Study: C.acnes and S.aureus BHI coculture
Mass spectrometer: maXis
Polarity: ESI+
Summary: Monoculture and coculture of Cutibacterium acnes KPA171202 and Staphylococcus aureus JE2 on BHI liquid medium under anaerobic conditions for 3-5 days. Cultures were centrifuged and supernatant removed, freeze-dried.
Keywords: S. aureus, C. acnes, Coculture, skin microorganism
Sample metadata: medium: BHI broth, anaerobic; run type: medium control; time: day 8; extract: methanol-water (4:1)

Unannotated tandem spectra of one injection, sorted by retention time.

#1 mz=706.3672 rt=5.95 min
[136.0761]=5  [148.0633]=3  [171.0750]=4  [183.1503]=7  [211.1415]=4  [212.1013]=4  [213.0864]=12  [215.1389]=4  [217.1255]=4  [229.1539]=24  [230.1137]=100  [231.1132]=11  [244.1286]=9  [245.1159]=9  [253.1335]=3  [263.1394]=4  [284.1575]=4  [294.1483]=3  [312.1530]=6  [337.2205]=20  [338.2273]=4  [365.2197]=27  [366.2190]=5  [383.2283]=21  [384.2311]=9  [399.1979]=4  [411.2220]=30  [412.2234]=7  [574.2833]=12  [581.3464]=4  [594.3221]=14  [595.3164]=5  [609.3369]=13  [610.3405]=6  [644.0081]=3  [704.3348]=4

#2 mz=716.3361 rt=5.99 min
[167.0825]=7  [183.1505]=6  [185.0930]=8  [197.1259]=9  [201.1206]=5  [212.1024]=17  [213.1202]=6  [215.1410]=6  [217.1189]=7  [229.1531]=100  [230.1125]=16  [230.1579]=13  [244.1277]=10  [245.1158]=9  [247.0950]=5  [275.0872]=29  [277.1118]=5  [284.1259]=5  [309.1437]=5  [326.1732]=4  [326.2072]=5  [332.1458]=16  [343.1981]=9  [346.1255]=14  [360.1906]=5  [380.2234]=6  [384.2139]=6  [440.2527]=22  [441.2494]=7  [468.1770]=5  [473.2394]=5  [474.2359]=5  [498.1933]=5  [534.2173]=27  [535.2269]=5  [659.2731]=4

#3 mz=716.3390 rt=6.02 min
[136.0768]=9  [159.0845]=8  [183.1512]=8  [185.0917]=9  [199.1047]=11  [211.1476]=16  [212.1036]=22  [213.1274]=8  [215.1347]=8  [217.1273]=10  [226.1225]=7  [229.1537]=100  [230.1145]=57  [230.1545]=13  [231.1161]=26  [244.1284]=30  [245.0770]=12  [245.1171]=12  [247.0915]=9  [271.1264]=17  [272.1447]=11  [275.0859]=37  [309.1315]=8  [332.1504]=18  [346.1279]=13  [358.1557]=7  [384.2139]=24  [385.2245]=12  [440.2523]=23  [441.2396]=8  [459.1916]=11  [468.1693]=8  [483.2803]=7  [484.2852]=9  [489.2419]=7  [534.2229]=12

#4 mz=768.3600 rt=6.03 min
[147.0764]=4  [167.0793]=8  [184.1078]=6  [185.0909]=4  [200.1404]=4  [207.1018]=4  [212.1021]=27  [215.1406]=4  [229.1539]=100  [230.1184]=12  [230.1593]=10  [235.0829]=3  [236.1130]=4  [244.0966]=4  [244.1275]=17  [245.1164]=5  [259.1098]=4  [266.1097]=4  [326.1759]=3  [344.1855]=5  [351.1479]=4  [377.2187]=4  [379.1378]=5  [409.1829]=4  [423.2180]=4  [424.2262]=3  [440.2470]=43  [441.2518]=13  [450.1792]=6  [472.2452]=3  [516.1881]=4  [534.2149]=16  [583.3090]=3  [626.2868]=3  [647.3040]=6  [763.3180]=3

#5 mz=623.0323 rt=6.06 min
[269.9393]=4  [287.9471]=4  [289.9438]=7  [290.9278]=5  [291.9396]=5  [309.9520]=4  [311.9483]=4  [329.9586]=5  [331.9544]=13  [333.9493]=4  [351.9612]=10  [353.9575]=4  [373.9634]=4  [393.9723]=25  [395.9695]=4  [413.9770]=15  [415.9730]=15  [416.9621]=4  [455.9886]=19  [457.9853]=8  [475.9936]=26  [477.9897]=39  [478.9872]=5  [540.0067]=100  [541.0077]=12  [558.0189]=38  [559.0223]=4  [623.0322]=94

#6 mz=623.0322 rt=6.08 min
[269.9369]=4  [287.9454]=4  [289.9427]=6  [290.9272]=4  [291.9401]=4  [329.9602]=5  [331.9539]=13  [351.9608]=9  [353.9546]=5  [373.9637]=4  [393.9708]=21  [395.9654]=4  [411.9817]=4  [413.9781]=15  [415.9724]=15  [455.9881]=18  [457.9831]=7  [475.9936]=27  [477.9894]=36  [478.9880]=6  [540.0056]=100  [541.0108]=12  [558.0163]=35  [559.0166]=4  [623.0319]=93

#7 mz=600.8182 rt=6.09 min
[127.0835]=5  [136.0746]=13  [155.0800]=8  [183.1509]=15  [211.1429]=21  [212.1443]=5  [215.1422]=7  [217.1331]=13  [229.1542]=68  [230.1093]=6  [230.1559]=11  [233.1274]=7  [244.1275]=6  [245.1338]=31  [246.1357]=6  [247.1185]=14  [261.1246]=6  [266.1461]=8  [273.1339]=11  [275.1151]=13  [284.1586]=9  [286.1767]=25  [294.1412]=10  [312.1546]=11  [326.2076]=12  [360.1944]=13  [361.1911]=4  [365.2203]=7  [372.1621]=5  [383.2284]=100  [384.2294]=19  [399.2025]=9  [411.2223]=24  [412.2249]=11  [530.2986]=7  [574.2857]=5

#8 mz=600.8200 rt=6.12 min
[116.0698]=12  [120.0760]=10  [155.0833]=12  [183.1492]=25  [211.1439]=44  [212.1445]=13  [215.1392]=10  [217.1291]=20  [227.1014]=9  [229.1554]=75  [230.1612]=8  [233.1389]=8  [244.1268]=12  [245.1391]=100  [246.1383]=26  [247.1183]=20  [263.1344]=11  [270.1452]=9  [273.1360]=46  [274.1356]=13  [275.1117]=30  [286.1731]=8  [312.1537]=15  [326.2050]=27  [327.2175]=11  [337.2223]=14  [360.1898]=24  [372.1572]=9  [376.1672]=7  [383.2271]=53  [384.2392]=23  [399.1968]=10  [411.2236]=15  [412.2215]=16  [530.2975]=11  [574.2827]=10

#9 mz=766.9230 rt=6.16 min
[169.1343]=13  [199.1064]=8  [215.1373]=7  [227.1032]=29  [229.1154]=5  [229.1511]=23  [244.1300]=9  [245.1152]=9  [247.1294]=8  [268.1987]=7  [292.1315]=5  [310.1383]=16  [311.1417]=5  [342.1788]=9  [344.1819]=100  [345.1837]=9  [381.2157]=21  [409.2073]=72  [410.1698]=5  [410.2118]=19  [440.2514]=5  [455.2632]=13  [472.2367]=5  [480.2783]=22  [481.2751]=9  [508.2758]=88  [509.2779]=26  [523.2583]=7  [555.3307]=12  [583.3237]=77  [584.3267]=18  [585.3259]=5  [607.3468]=30  [608.3481]=9  [682.3845]=6  [764.3289]=6

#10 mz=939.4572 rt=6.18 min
[187.1426]=7  [197.1302]=7  [212.1074]=6  [213.0929]=6  [215.1478]=5  [229.1523]=21  [230.1160]=12  [235.1572]=4  [244.1273]=13  [245.1178]=19  [260.1219]=6  [285.1182]=6  [296.1903]=5  [342.1785]=10  [343.1986]=7  [344.1783]=18  [345.1841]=5  [360.1902]=6  [383.2294]=9  [384.2419]=7  [413.2025]=5  [423.2299]=4  [423.3586]=4  [436.2263]=5  [440.1442]=4  [453.2410]=5  [455.2582]=7  [516.1801]=5  [523.2427]=4  [537.2963]=4  [566.3214]=5  [583.3196]=13  [826.3729]=12  [827.3821]=5  [828.4297]=5  [939.4626]=100

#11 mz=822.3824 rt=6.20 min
[212.1024]=28  [213.0898]=26  [214.0847]=6  [215.1324]=10  [226.1191]=6  [229.1537]=100  [230.1126]=8  [230.1553]=22  [244.1253]=8  [261.1270]=6  [274.0921]=25  [284.1265]=14  [292.1037]=13  [326.1729]=10  [343.1938]=10  [344.1746]=6  [383.2315]=10  [385.2437]=7  [423.2235]=6  [440.2500]=35  [441.2513]=16  [473.1680]=8  [487.1842]=20  [491.1814]=7  [492.1822]=8  [523.2584]=8  [534.2198]=24  [535.2211]=6  [558.2185]=19  [562.2090]=11  [583.3236]=8  [629.3005]=6  [647.3129]=10  [648.3073]=6  [817.3406]=6  [822.3841]=7

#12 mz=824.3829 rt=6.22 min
[211.1445]=4  [212.1034]=18  [213.0847]=10  [215.1362]=4  [217.0813]=9  [227.1040]=9  [229.1539]=100  [230.1156]=5  [230.1553]=15  [242.1137]=5  [244.1312]=8  [245.1096]=9  [274.0923]=14  [284.1247]=7  [288.1191]=10  [292.1030]=6  [314.1485]=8  [343.1996]=6  [344.1773]=6  [376.1515]=13  [419.1966]=5  [426.2020]=4  [440.2491]=49  [441.2534]=15  [445.1731]=4  [473.1668]=11  [487.1847]=10  [491.1763]=40  [492.1823]=13  [493.1838]=4  [534.2203]=24  [558.2192]=8  [562.2148]=19  [563.2136]=8  [619.3159]=6  [647.3061]=12

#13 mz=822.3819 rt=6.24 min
[212.1028]=25  [213.0847]=7  [215.1362]=8  [217.0829]=12  [229.1533]=100  [230.1130]=8  [230.1560]=13  [244.1352]=7  [245.1127]=7  [274.0962]=11  [288.1163]=13  [292.1073]=7  [326.1714]=8  [343.1958]=11  [344.1839]=7  [358.1485]=6  [376.1473]=11  [383.2268]=11  [427.1563]=6  [437.2078]=8  [440.2480]=54  [441.2473]=11  [473.1653]=20  [474.1684]=8  [491.1741]=37  [492.1779]=10  [516.2045]=7  [534.2165]=26  [535.2263]=8  [562.2142]=35  [563.2186]=8  [583.3173]=6  [639.2653]=6  [647.2968]=16  [648.3036]=5  [755.3901]=7

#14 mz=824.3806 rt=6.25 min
[197.0437]=5  [212.1015]=24  [213.0861]=5  [215.1369]=12  [217.0790]=11  [227.1010]=5  [229.1539]=100  [230.1185]=8  [230.1575]=14  [244.1301]=9  [245.1145]=5  [263.1398]=5  [274.0900]=19  [275.1047]=10  [288.1251]=8  [292.0996]=8  [309.1471]=6  [343.1923]=7  [344.1863]=6  [376.1478]=9  [383.2314]=7  [427.1588]=5  [437.2041]=5  [440.2494]=45  [441.2499]=16  [452.1833]=5  [473.1635]=17  [488.2126]=6  [491.1760]=54  [492.1789]=11  [534.2191]=30  [535.2191]=7  [553.3205]=5  [562.2143]=39  [563.2075]=6  [647.3088]=12

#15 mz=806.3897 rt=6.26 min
[130.0468]=10  [136.0744]=9  [185.0857]=17  [187.1087]=11  [203.1035]=8  [205.1222]=9  [211.1422]=9  [214.1276]=11  [215.1325]=16  [217.0766]=9  [226.1154]=9  [229.1518]=57  [230.1098]=13  [230.1485]=13  [244.1273]=33  [245.1061]=17  [284.1220]=9  [308.1559]=8  [313.1412]=9  [326.1677]=8  [338.1419]=9  [359.2035]=9  [409.2422]=9  [419.1833]=9  [431.1750]=13  [465.1982]=8  [505.2387]=10  [656.3768]=9  [661.3472]=14  [718.3680]=20  [744.3820]=11  [762.3945]=100  [763.3947]=62  [764.3845]=9  [803.3480]=10  [806.3940]=19

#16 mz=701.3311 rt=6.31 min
[120.0802]=4  [157.0969]=4  [167.0840]=5  [183.1534]=4  [185.0923]=6  [195.0777]=8  [212.1019]=15  [213.1096]=6  [215.1387]=4  [217.0809]=5  [227.0649]=13  [229.1543]=100  [230.1132]=5  [230.1584]=9  [244.1299]=5  [245.0766]=21  [245.1117]=9  [256.1308]=4  [288.1200]=11  [299.1027]=4  [309.1544]=5  [314.1517]=4  [316.1127]=31  [317.1102]=5  [343.1994]=5  [438.1807]=4  [440.2504]=25  [441.2567]=8  [472.2056]=4  [482.1801]=5  [488.2174]=4  [516.2180]=6  [534.2186]=18  [535.2183]=7  [629.2760]=5  [647.3095]=9

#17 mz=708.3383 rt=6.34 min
[120.0798]=8  [167.0823]=8  [183.1474]=10  [187.0656]=6  [212.1031]=26  [213.1083]=7  [215.1382]=5  [227.1028]=6  [229.1541]=100  [230.1109]=11  [230.1561]=18  [241.0805]=26  [244.1293]=15  [245.0743]=5  [245.1140]=16  [259.0964]=16  [302.1365]=12  [309.1402]=6  [314.1475]=5  [315.1354]=7  [330.1259]=26  [343.1960]=5  [406.1937]=12  [413.2581]=5  [440.2507]=25  [441.2554]=11  [496.2074]=6  [498.1930]=7  [534.2152]=25  [535.2222]=7  [583.3243]=5  [622.0264]=7  [643.2634]=10  [647.2977]=12  [648.3085]=7  [706.3394]=7

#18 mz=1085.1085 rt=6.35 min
[183.1107]=4  [227.1060]=7  [229.1547]=4  [245.1161]=9  [246.1150]=3  [247.1268]=3  [308.1990]=4  [344.1803]=100  [345.1857]=16  [376.1824]=4  [409.2404]=6  [440.2477]=4  [455.2101]=6  [472.2378]=8  [472.2964]=3  [473.2460]=4  [518.2877]=3  [519.2867]=5  [537.3068]=4  [538.3117]=3  [583.3227]=19  [584.3264]=8  [619.3339]=4  [620.3533]=4  [638.3548]=14  [639.3514]=5  [827.4205]=4  [848.4470]=10  [849.4598]=4  [850.4672]=4  [926.4913]=22  [927.5052]=13  [928.5023]=5  [1025.5809]=4  [1032.6002]=12  [1033.6064]=7

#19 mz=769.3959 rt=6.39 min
[102.0545]=6  [120.0790]=6  [147.0774]=7  [155.0860]=7  [159.0880]=6  [169.1339]=5  [170.0565]=4  [183.1480]=9  [187.1050]=6  [215.1386]=16  [217.1306]=5  [225.1233]=5  [227.1057]=6  [229.1541]=100  [230.1159]=16  [230.1584]=11  [244.1287]=10  [245.1152]=12  [284.1257]=4  [286.1329]=5  [311.1730]=4  [328.2310]=4  [329.0966]=36  [332.1455]=5  [344.1841]=9  [384.1237]=4  [391.1989]=4  [406.1910]=9  [410.1904]=5  [414.1849]=13  [415.1856]=7  [442.1784]=26  [443.1725]=8  [510.2329]=7  [541.2499]=10  [585.3231]=4

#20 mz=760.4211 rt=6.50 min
[147.0771]=6  [169.1341]=3  [180.1023]=4  [182.1193]=3  [200.1395]=2  [213.1212]=2  [215.1378]=3  [217.1240]=2  [227.1017]=5  [229.1578]=6  [230.1115]=3  [230.1552]=2  [231.1140]=2  [244.1286]=100  [245.1302]=10  [265.1905]=13  [288.1201]=3  [293.1861]=39  [294.1888]=10  [295.1927]=2  [321.1817]=35  [322.1857]=5  [344.1822]=4  [406.1980]=4  [418.2325]=17  [419.2368]=2  [489.3022]=4  [517.3004]=11  [518.2994]=4

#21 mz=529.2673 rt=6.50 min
[130.0653]=6  [154.0833]=2  [183.1134]=2  [227.1173]=100  [228.1207]=13  [229.1553]=12  [230.1613]=3  [244.1292]=3  [255.1126]=95  [256.1181]=14  [283.1087]=19  [284.1145]=3

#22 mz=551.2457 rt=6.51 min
[129.0988]=12  [136.0759]=14  [148.0598]=10  [155.0777]=12  [171.0806]=15  [173.1269]=20  [183.1478]=9  [197.1268]=10  [201.1279]=9  [203.1008]=8  [208.0972]=8  [213.0896]=12  [221.0896]=8  [227.1039]=13  [229.0936]=9  [229.1556]=22  [244.1305]=33  [245.1223]=11  [249.0925]=11  [251.1407]=24  [266.1470]=13  [277.0949]=8  [282.0955]=9  [305.0862]=9  [323.0966]=24  [341.1263]=9  [355.1114]=9  [368.1112]=8  [420.1517]=30  [421.1568]=16  [438.1631]=54  [439.1656]=11  [505.2354]=13  [506.2324]=11  [533.2371]=43  [551.2448]=100

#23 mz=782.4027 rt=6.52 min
[159.0924]=2  [167.0824]=2  [169.1322]=2  [183.1111]=2  [187.1081]=3  [197.0459]=3  [199.1094]=3  [211.1439]=2  [213.0951]=3  [215.1386]=5  [227.0991]=3  [229.1544]=11  [230.1124]=6  [244.1245]=4  [245.1179]=6  [266.1157]=3  [267.1212]=2  [274.0917]=4  [283.1147]=2  [343.1460]=9  [344.1718]=3  [373.1643]=2  [376.1802]=2  [409.2364]=3  [415.1915]=2  [456.2391]=3  [511.2831]=4  [551.2492]=3  [636.3358]=3  [638.3430]=4  [654.3463]=16  [655.3488]=8  [738.3971]=4  [765.3807]=3  [780.3803]=3  [782.4056]=100

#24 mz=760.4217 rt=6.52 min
[147.0756]=16  [183.1455]=4  [189.0897]=4  [197.1305]=6  [199.1074]=7  [203.1020]=5  [211.1424]=6  [215.1380]=4  [217.1242]=5  [226.1230]=4  [227.1045]=16  [229.1558]=19  [230.1167]=7  [233.1270]=5  [244.1284]=100  [245.1308]=13  [265.1927]=17  [286.1818]=4  [293.1827]=43  [294.1890]=11  [303.1653]=4  [312.1821]=4  [321.1814]=33  [322.1825]=9  [338.0993]=4  [340.1617]=4  [344.1785]=5  [376.1899]=6  [397.2081]=5  [418.2339]=18  [419.2352]=5  [430.2201]=4  [440.2424]=5  [451.1925]=6  [517.3059]=5  [583.3273]=4

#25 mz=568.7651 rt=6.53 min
[101.0717]=8  [153.0607]=9  [155.0805]=42  [155.1160]=8  [169.0935]=17  [186.1232]=100  [187.1384]=11  [201.1212]=26  [214.1178]=22  [215.1404]=28  [225.1146]=8  [227.0852]=14  [229.1167]=16  [229.1497]=26  [230.1099]=31  [242.0867]=8  [244.0941]=9  [244.1271]=12  [245.1206]=11  [252.1247]=9  [253.1161]=8  [266.1472]=16  [284.1223]=85  [295.1264]=8  [296.1022]=37  [300.1552]=12  [312.1541]=18  [324.0922]=16  [330.1658]=15  [331.1658]=8  [369.2113]=33  [397.2016]=31  [421.1580]=8  [437.2133]=7  [496.2727]=33  [567.2554]=15

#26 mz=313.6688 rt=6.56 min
[104.0602]=5  [107.0481]=4  [110.0736]=6  [114.0908]=4  [116.0698]=8  [121.0747]=4  [127.0891]=4  [138.0704]=4  [156.1087]=5  [169.0654]=5  [173.1301]=4  [177.0665]=4  [178.1241]=4  [182.0684]=4  [183.1532]=6  [188.0433]=4  [195.1595]=4  [198.0438]=4  [206.0546]=46  [207.0582]=4  [211.1454]=5  [225.0427]=4  [227.0732]=4  [230.1427]=4  [231.1243]=11  [238.1024]=6  [254.1483]=4  [268.1437]=4  [269.1139]=5  [273.1350]=100  [274.1386]=22  [275.1137]=7  [276.1179]=5  [297.1570]=6  [301.1305]=16  [312.1632]=4

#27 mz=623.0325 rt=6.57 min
[269.9361]=4  [273.1344]=6  [287.9461]=5  [289.9436]=6  [291.9378]=4  [331.9536]=10  [351.9573]=8  [353.9576]=5  [373.9652]=4  [393.9707]=24  [395.9645]=4  [413.9771]=12  [415.9720]=15  [455.9873]=20  [457.9840]=7  [475.9933]=24  [477.9894]=40  [478.9879]=4  [540.0068]=100  [541.0076]=12  [558.0164]=34  [559.0174]=4  [623.0321]=100

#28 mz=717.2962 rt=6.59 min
[102.0537]=17  [130.0481]=26  [148.0619]=14  [197.1278]=54  [213.0882]=31  [213.1215]=19  [215.1381]=24  [217.0823]=16  [225.1216]=35  [227.0690]=18  [229.1534]=48  [230.1119]=19  [233.1498]=18  [241.0808]=50  [243.1334]=43  [244.1295]=26  [245.0763]=100  [245.1107]=16  [246.0833]=11  [259.0956]=56  [260.0966]=11  [309.1595]=13  [324.1187]=20  [325.1273]=13  [326.1658]=18  [327.1696]=13  [342.1355]=34  [354.1660]=87  [355.1704]=18  [358.1625]=16  [393.1386]=22  [429.1570]=12  [439.1411]=16  [457.1582]=31  [483.2035]=50  [697.3371]=13

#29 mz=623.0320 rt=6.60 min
[269.9358]=5  [273.1334]=4  [287.9496]=5  [289.9427]=8  [290.9258]=4  [291.9392]=4  [309.9511]=4  [329.9572]=4  [331.9548]=12  [349.9633]=4  [351.9599]=9  [353.9554]=4  [373.9655]=5  [393.9710]=24  [395.9669]=4  [413.9766]=16  [415.9709]=16  [455.9865]=21  [457.9825]=7  [475.9946]=23  [477.9884]=41  [478.9878]=5  [540.0056]=100  [541.0090]=13  [558.0148]=38  [559.0194]=5  [623.0311]=97

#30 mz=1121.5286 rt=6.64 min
[155.0829]=3  [186.0730]=3  [212.1015]=4  [217.1234]=3  [229.1471]=3  [230.1077]=5  [245.1132]=8  [326.2126]=3  [337.2253]=3  [344.1795]=7  [345.1906]=4  [359.1564]=3  [365.2234]=8  [368.2248]=4  [383.2248]=4  [440.2594]=4  [454.2559]=3  [460.1893]=3  [506.1333]=3  [551.1884]=3  [583.3328]=8  [584.3289]=4  [594.3217]=7  [595.3273]=8  [708.2954]=3  [744.3490]=3  [827.4211]=4  [926.4988]=4  [927.5109]=3  [1007.4793]=3  [1024.3981]=3  [1104.5042]=6  [1105.4962]=13  [1106.5043]=4  [1111.1713]=3  [1121.5264]=100

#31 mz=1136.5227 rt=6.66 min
[229.1556]=6  [230.1158]=8  [244.1328]=10  [284.1242]=9  [285.1235]=5  [344.1847]=8  [397.2058]=29  [398.2123]=7  [429.2349]=8  [496.2731]=25  [497.2539]=13  [527.2122]=7  [542.3226]=6  [582.3259]=10  [593.2929]=5  [610.3091]=17  [611.3213]=6  [625.3207]=16  [626.3225]=7  [640.2949]=9  [641.3130]=6  [694.3373]=8  [709.3798]=25  [710.3933]=6  [825.4365]=45  [826.4344]=22  [827.4457]=9  [905.3890]=7  [923.4130]=81  [924.4150]=37  [925.4199]=11  [1021.5236]=7  [1038.5531]=15  [1039.5530]=8  [1040.5776]=7  [1136.5221]=100

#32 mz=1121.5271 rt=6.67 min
[183.1509]=7  [229.1538]=9  [230.1119]=10  [245.1128]=7  [258.1082]=5  [274.1004]=6  [326.2012]=5  [328.1561]=5  [337.2169]=8  [344.1834]=11  [345.1891]=10  [365.2154]=6  [366.2177]=9  [397.2049]=6  [424.1806]=5  [429.2060]=5  [437.1968]=5  [440.2515]=6  [454.2280]=5  [455.2589]=6  [472.2418]=8  [506.2340]=6  [583.3171]=6  [584.3255]=8  [594.3160]=10  [595.3357]=11  [604.2141]=5  [663.2440]=5  [682.2353]=6  [792.3419]=6  [810.4099]=5  [827.4313]=7  [927.4999]=5  [1080.4131]=6  [1104.5101]=8  [1121.5209]=100

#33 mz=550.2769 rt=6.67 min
[133.0585]=9  [136.0726]=13  [147.0776]=15  [155.0776]=16  [156.0863]=10  [173.1310]=17  [183.0888]=8  [183.1485]=28  [184.1561]=8  [191.0882]=8  [195.0803]=9  [201.1264]=14  [211.1063]=8  [213.0974]=9  [225.0882]=22  [226.1198]=9  [227.0638]=11  [229.1213]=8  [229.1541]=17  [230.1137]=100  [231.1115]=15  [240.1675]=18  [241.0802]=8  [244.1310]=33  [245.1287]=23  [252.1332]=20  [261.1177]=8  [264.1141]=11  [292.1350]=7  [304.1057]=9  [332.1604]=9  [337.2224]=63  [338.2242]=16  [359.1601]=26  [360.1622]=14  [365.2181]=31

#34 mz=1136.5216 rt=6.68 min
[201.1208]=7  [214.1179]=13  [229.1507]=7  [245.1199]=8  [284.1250]=27  [311.1786]=7  [369.2090]=8  [397.2078]=45  [398.2094]=9  [428.1446]=8  [496.2769]=37  [497.2356]=8  [497.2720]=10  [527.2151]=8  [542.3194]=7  [610.3210]=25  [611.3200]=6  [625.3180]=17  [640.2955]=6  [692.3552]=6  [694.3412]=6  [709.3832]=26  [710.3920]=13  [825.4363]=62  [826.4385]=33  [827.4410]=7  [838.4235]=9  [839.4363]=6  [907.4438]=6  [923.4109]=100  [924.4110]=51  [925.4220]=16  [926.4249]=6  [1038.5459]=33  [1039.5457]=16  [1136.5229]=95

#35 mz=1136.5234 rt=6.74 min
[214.1165]=6  [284.1229]=22  [369.2134]=13  [397.2091]=41  [398.2064]=7  [411.2220]=5  [428.1408]=5  [429.2391]=6  [468.2816]=6  [496.2762]=29  [497.2433]=8  [497.2783]=10  [527.2100]=7  [542.3216]=4  [582.3291]=5  [610.3205]=20  [611.3217]=8  [625.3173]=12  [640.2924]=7  [694.3528]=6  [709.3843]=21  [710.3895]=12  [807.4153]=7  [808.4231]=4  [825.4321]=57  [826.4355]=24  [827.4376]=8  [838.4384]=8  [839.4268]=6  [907.4516]=5  [923.4112]=100  [924.4156]=39  [925.4099]=13  [1038.5443]=22  [1039.5372]=11  [1136.5239]=96

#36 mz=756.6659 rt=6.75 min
[136.0636]=8  [147.0759]=6  [176.0348]=18  [186.1219]=7  [195.1153]=6  [199.1050]=10  [200.1062]=15  [201.1205]=10  [211.1453]=6  [215.1375]=10  [217.1330]=6  [227.1033]=23  [228.1044]=6  [229.1165]=12  [229.1549]=27  [244.1283]=15  [245.1138]=17  [247.0770]=12  [248.0843]=6  [264.1051]=6  [266.0969]=6  [267.1321]=20  [298.1003]=8  [325.1548]=8  [326.1718]=11  [344.1817]=100  [345.1787]=21  [346.1891]=6  [383.2238]=11  [397.2092]=13  [429.2294]=6  [440.2484]=6  [490.1581]=12  [491.1649]=8  [491.2624]=6  [588.3012]=7

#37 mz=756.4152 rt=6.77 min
[120.0841]=5  [127.0863]=8  [148.0389]=5  [176.0358]=14  [201.1242]=7  [214.1179]=6  [215.1361]=10  [227.1025]=17  [228.1123]=7  [229.0637]=7  [229.1179]=15  [229.1525]=23  [231.1077]=5  [241.0825]=5  [244.0986]=5  [244.1276]=11  [245.1169]=11  [247.0703]=6  [267.1329]=39  [284.1220]=10  [286.1371]=6  [312.1572]=5  [314.1480]=6  [344.1808]=100  [345.1830]=23  [357.1293]=5  [411.1459]=7  [414.2134]=6  [428.1383]=7  [490.1616]=11  [496.2838]=5  [511.2482]=6  [585.2316]=5  [588.2950]=9  [603.2610]=6  [622.0278]=8

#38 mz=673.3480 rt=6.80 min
[138.0552]=6  [169.0528]=5  [170.0609]=5  [183.1098]=6  [183.1463]=8  [186.0782]=7  [188.0681]=7  [201.1219]=7  [229.1129]=5  [229.1532]=16  [244.1289]=19  [245.1145]=9  [267.1332]=5  [284.1282]=6  [286.1401]=6  [300.1621]=5  [310.1030]=6  [312.1898]=7  [332.1418]=6  [332.1743]=5  [341.1039]=8  [342.1826]=7  [343.1522]=5  [344.1552]=6  [397.2112]=5  [425.2296]=6  [454.1943]=6  [462.2236]=6  [482.2045]=5  [545.2980]=27  [546.2912]=8  [557.2372]=5  [628.3256]=13  [656.3300]=5  [657.3495]=6  [673.3502]=100

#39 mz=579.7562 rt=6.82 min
[127.0870]=13  [136.0750]=3  [141.1024]=13  [142.1048]=3  [152.0549]=3  [155.0851]=5  [166.0520]=3  [169.0961]=9  [182.0813]=3  [186.1231]=100  [187.0724]=4  [187.1238]=16  [189.0969]=3  [201.1177]=7  [208.1025]=4  [214.1175]=22  [215.1256]=3  [217.1277]=3  [227.0996]=2  [229.1574]=4  [230.1133]=3  [236.0989]=2  [238.1066]=3  [284.1245]=16  [299.0975]=3  [312.1591]=5  [340.1425]=2  [352.1451]=3  [369.2152]=4  [397.2109]=10  [419.1877]=4  [452.2151]=3  [473.6985]=3  [479.2151]=2  [564.3046]=5  [577.3325]=2

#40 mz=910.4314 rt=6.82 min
[185.0517]=1  [187.1133]=1  [226.1222]=2  [229.1515]=3  [230.1115]=3  [230.1565]=2  [244.1241]=3  [245.0992]=1  [247.0724]=1  [251.1376]=1  [261.0794]=1  [284.1169]=2  [286.1801]=1  [312.1923]=1  [331.1816]=1  [344.1784]=2  [344.2046]=1  [345.1711]=1  [346.1806]=1  [376.1898]=2  [383.2316]=2  [384.2298]=1  [397.2111]=1  [405.2095]=4  [429.2194]=1  [440.2556]=2  [583.3286]=1  [649.3287]=2  [680.2822]=1  [700.2925]=1  [797.3455]=15  [798.3492]=5  [798.4100]=1  [799.3668]=1  [885.4515]=1  [910.4329]=100
